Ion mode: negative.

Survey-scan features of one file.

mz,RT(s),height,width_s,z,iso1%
101.936,810,1.3e1,10,-,-
183.015,810,9.1e0,5,-,-
683.455,810,8.7e0,5,-,-
164.840,810,6.1e0,4,-,-
134.894,811,3.8e1,9,-,-
136.895,811,1.8e1,3,-,-
325.185,811,1.8e1,4,-,-
134.989,811,5.4e0,4,-,-
170.834,811,3.7e1,6,-,-
197.814,811,1.8e1,9,-,-
162.842,811,1.8e1,5,-,-
199.852,812,2.5e1,6,-,-
127.874,812,5.1e0,7,-,-
188.864,812,4.1e0,3,-,-
200.861,812,1.9e1,5,-,-
465.304,813,8.1e0,5,-,-
681.456,813,7.1e0,4,-,-
486.298,814,2.1e1,7,-,-
174.866,814,1.6e1,7,-,-
113.927,814,1.1e1,11,-,-
217.865,814,5.1e0,5,-,-
407.285,814,3.0e0,3,-,-
172.839,814,3.2e1,11,-,-
161.868,814,1.1e1,2,-,-
159.875,814,9.1e0,3,-,-
162.989,814,7.1e0,5,-,-
163.866,815,1.6e1,5,-,-
206.980,815,8.1e0,4,-,-
119.921,815,4.1e0,4,-,-
210.824,816,7.1e0,3,-,-
126.929,816,4.1e0,4,-,-
183.861,816,8.0e0,3,-,-
406.275,817,9.1e0,5,-,-
114.938,817,2.7e1,5,-,-
125.933,817,1.9e1,5,-,-
125.902,817,6.9e0,5,-,-
182.866,817,5.4e0,7,-,-
175.874,817,3.0e0,4,-,-
137.012,818,1.9e1,6,-,-
815.511,818,2.7e1,4,-,-
